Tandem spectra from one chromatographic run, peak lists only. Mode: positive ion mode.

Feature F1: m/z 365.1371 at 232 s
BEGIN PEAKS
79.0547 (rel. int. 41)
82.9847 (rel. int. 57)
95.0504 (rel. int. 94)
111.0807 (rel. int. 45)
151.1114 (rel. int. 52)
156.9854 (rel. int. 52)
159.0422 (rel. int. 51)
165.0137 (rel. int. 50)
185.1063 (rel. int. 57)
193.1695 (rel. int. 44)
207.1013 (rel. int. 48)
209.0834 (rel. int. 52)
218.1291 (rel. int. 45)
278.0215 (rel. int. 51)
313.1410 (rel. int. 57)
323.1115 (rel. int. 46)
327.0553 (rel. int. 42)
331.1753 (rel. int. 48)
363.1768 (rel. int. 89)
363.2156 (rel. int. 67)
363.2565 (rel. int. 45)
365.1366 (rel. int. 1000)
END PEAKS

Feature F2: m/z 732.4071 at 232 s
BEGIN PEAKS
114.0928 (rel. int. 76)
118.0882 (rel. int. 65)
146.0591 (rel. int. 144)
175.0769 (rel. int. 72)
184.0773 (rel. int. 66)
186.0850 (rel. int. 75)
211.0605 (rel. int. 73)
228.1073 (rel. int. 78)
242.8321 (rel. int. 68)
255.0897 (rel. int. 68)
266.1025 (rel. int. 100)
274.2803 (rel. int. 114)
275.2744 (rel. int. 71)
367.1876 (rel. int. 93)
421.1890 (rel. int. 140)
422.1685 (rel. int. 80)
425.2422 (rel. int. 72)
463.2096 (rel. int. 79)
541.2811 (rel. int. 66)
660.3585 (rel. int. 68)
730.4023 (rel. int. 154)
732.4077 (rel. int. 1000)
END PEAKS

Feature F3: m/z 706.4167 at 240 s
BEGIN PEAKS
84.0809 (rel. int. 131)
112.0486 (rel. int. 42)
116.0677 (rel. int. 43)
118.0644 (rel. int. 67)
120.0859 (rel. int. 70)
124.9890 (rel. int. 42)
129.0519 (rel. int. 46)
129.1003 (rel. int. 71)
136.0764 (rel. int. 66)
146.0609 (rel. int. 152)
166.0923 (rel. int. 45)
290.1565 (rel. int. 55)
310.1746 (rel. int. 153)
409.1693 (rel. int. 45)
441.3017 (rel. int. 43)
455.2541 (rel. int. 58)
506.0667 (rel. int. 45)
636.8304 (rel. int. 43)
703.2950 (rel. int. 43)
703.4431 (rel. int. 51)
704.3867 (rel. int. 76)
706.4166 (rel. int. 1000)
END PEAKS

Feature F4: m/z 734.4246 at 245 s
BEGIN PEAKS
118.0659 (rel. int. 217)
141.0658 (rel. int. 121)
146.0602 (rel. int. 367)
163.0732 (rel. int. 106)
217.0455 (rel. int. 98)
345.1676 (rel. int. 115)
347.1809 (rel. int. 140)
349.1984 (rel. int. 293)
353.1981 (rel. int. 161)
353.2243 (rel. int. 155)
387.2227 (rel. int. 117)
403.2756 (rel. int. 117)
407.1543 (rel. int. 123)
409.1634 (rel. int. 692)
410.1682 (rel. int. 299)
438.2135 (rel. int. 138)
509.5980 (rel. int. 104)
731.4139 (rel. int. 163)
731.5007 (rel. int. 125)
732.4124 (rel. int. 210)
732.4933 (rel. int. 115)
734.4351 (rel. int. 1000)
END PEAKS

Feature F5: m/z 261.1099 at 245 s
BEGIN PEAKS
75.0423 (rel. int. 46)
77.0044 (rel. int. 50)
95.0849 (rel. int. 48)
100.9703 (rel. int. 54)
133.0649 (rel. int. 48)
144.0692 (rel. int. 54)
145.0739 (rel. int. 66)
149.0123 (rel. int. 54)
149.0381 (rel. int. 75)
153.0204 (rel. int. 62)
160.9882 (rel. int. 50)
162.0437 (rel. int. 69)
171.0564 (rel. int. 106)
187.1288 (rel. int. 61)
192.0965 (rel. int. 72)
201.1478 (rel. int. 62)
207.0975 (rel. int. 82)
211.1114 (rel. int. 61)
230.1160 (rel. int. 74)
237.1136 (rel. int. 62)
254.9569 (rel. int. 62)
261.1120 (rel. int. 1000)
END PEAKS

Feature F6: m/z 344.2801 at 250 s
BEGIN PEAKS
81.0681 (rel. int. 71)
85.0282 (rel. int. 1000)
86.0327 (rel. int. 49)
95.0476 (rel. int. 50)
99.0783 (rel. int. 42)
105.0328 (rel. int. 373)
107.0849 (rel. int. 36)
121.1086 (rel. int. 37)
144.1048 (rel. int. 35)
153.0910 (rel. int. 47)
161.0444 (rel. int. 35)
163.0760 (rel. int. 250)
164.0767 (rel. int. 67)
184.1786 (rel. int. 36)
193.1194 (rel. int. 35)
263.0772 (rel. int. 56)
285.2057 (rel. int. 70)
289.1583 (rel. int. 39)
310.0099 (rel. int. 42)
310.2132 (rel. int. 36)
325.2626 (rel. int. 50)
344.2833 (rel. int. 608)
END PEAKS

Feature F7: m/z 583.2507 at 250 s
BEGIN PEAKS
123.0788 (rel. int. 45)
137.0585 (rel. int. 32)
137.0947 (rel. int. 37)
143.0871 (rel. int. 47)
167.1059 (rel. int. 31)
183.1049 (rel. int. 34)
197.0728 (rel. int. 39)
227.1270 (rel. int. 80)
243.1219 (rel. int. 34)
269.1327 (rel. int. 122)
270.1404 (rel. int. 36)
334.1520 (rel. int. 31)
335.2207 (rel. int. 115)
336.1907 (rel. int. 42)
337.1048 (rel. int. 1000)
337.2369 (rel. int. 44)
338.1044 (rel. int. 149)
412.4762 (rel. int. 33)
564.3775 (rel. int. 33)
569.2893 (rel. int. 45)
END PEAKS

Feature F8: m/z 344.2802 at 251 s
BEGIN PEAKS
77.0045 (rel. int. 84)
85.0284 (rel. int. 931)
93.0690 (rel. int. 46)
96.0547 (rel. int. 55)
105.0337 (rel. int. 388)
121.0307 (rel. int. 65)
143.0791 (rel. int. 75)
145.1041 (rel. int. 46)
159.1158 (rel. int. 50)
163.0744 (rel. int. 502)
164.0744 (rel. int. 76)
165.1675 (rel. int. 73)
174.9970 (rel. int. 51)
233.0789 (rel. int. 58)
258.0993 (rel. int. 49)
273.1790 (rel. int. 53)
285.2112 (rel. int. 105)
286.2114 (rel. int. 115)
289.1253 (rel. int. 67)
304.1204 (rel. int. 55)
317.1681 (rel. int. 48)
344.2818 (rel. int. 1000)
END PEAKS

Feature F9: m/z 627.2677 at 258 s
BEGIN PEAKS
125.0923 (rel. int. 83)
153.0237 (rel. int. 80)
171.0336 (rel. int. 54)
175.0964 (rel. int. 74)
195.0347 (rel. int. 60)
209.0500 (rel. int. 194)
213.0439 (rel. int. 174)
213.1128 (rel. int. 244)
227.0581 (rel. int. 226)
227.1269 (rel. int. 270)
228.1315 (rel. int. 70)
229.0660 (rel. int. 55)
231.0577 (rel. int. 75)
245.0703 (rel. int. 267)
263.0789 (rel. int. 174)
285.0992 (rel. int. 64)
301.0961 (rel. int. 93)
453.1800 (rel. int. 91)
455.2318 (rel. int. 56)
457.1640 (rel. int. 72)
625.3707 (rel. int. 72)
627.2680 (rel. int. 1000)
END PEAKS

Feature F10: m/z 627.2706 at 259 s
BEGIN PEAKS
153.0927 (rel. int. 94)
177.0181 (rel. int. 116)
189.0427 (rel. int. 117)
190.0408 (rel. int. 98)
193.0349 (rel. int. 151)
195.0373 (rel. int. 198)
209.0482 (rel. int. 222)
227.0600 (rel. int. 605)
227.1307 (rel. int. 212)
231.0442 (rel. int. 149)
245.0722 (rel. int. 377)
247.0749 (rel. int. 105)
263.0797 (rel. int. 326)
301.0954 (rel. int. 180)
304.1152 (rel. int. 98)
440.1668 (rel. int. 112)
453.1796 (rel. int. 173)
469.2331 (rel. int. 151)
624.3174 (rel. int. 109)
625.2950 (rel. int. 103)
625.3412 (rel. int. 139)
627.2706 (rel. int. 1000)
END PEAKS

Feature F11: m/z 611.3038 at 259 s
BEGIN PEAKS
84.0419 (rel. int. 75)
107.0842 (rel. int. 54)
121.0640 (rel. int. 55)
121.1011 (rel. int. 52)
153.0907 (rel. int. 97)
163.0727 (rel. int. 55)
197.0126 (rel. int. 59)
211.0863 (rel. int. 88)
227.1276 (rel. int. 102)
243.0601 (rel. int. 52)
285.0977 (rel. int. 52)
299.1893 (rel. int. 59)
331.0556 (rel. int. 54)
365.1404 (rel. int. 63)
367.2013 (rel. int. 68)
415.2539 (rel. int. 56)
423.1801 (rel. int. 54)
447.6676 (rel. int. 58)
457.0724 (rel. int. 64)
609.3046 (rel. int. 106)
609.3483 (rel. int. 63)
611.3077 (rel. int. 1000)
END PEAKS

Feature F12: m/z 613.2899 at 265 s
BEGIN PEAKS
75.0264 (rel. int. 62)
125.0975 (rel. int. 107)
171.1033 (rel. int. 90)
181.1242 (rel. int. 62)
197.0476 (rel. int. 70)
209.0491 (rel. int. 65)
215.0592 (rel. int. 60)
227.0560 (rel. int. 237)
245.0710 (rel. int. 135)
263.0815 (rel. int. 137)
301.0962 (rel. int. 128)
307.1543 (rel. int. 84)
382.2049 (rel. int. 53)
419.1011 (rel. int. 57)
425.1853 (rel. int. 227)
429.2509 (rel. int. 62)
517.2612 (rel. int. 56)
556.1964 (rel. int. 54)
593.3334 (rel. int. 62)
611.3102 (rel. int. 71)
611.3477 (rel. int. 69)
613.2867 (rel. int. 1000)
END PEAKS

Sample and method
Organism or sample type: Homo sapiens
Mass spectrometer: maXis
Treatment: antibiotic use within <1 month
Material: stool
Clinical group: vaginal birth
Extract: 90% EtOH
Study: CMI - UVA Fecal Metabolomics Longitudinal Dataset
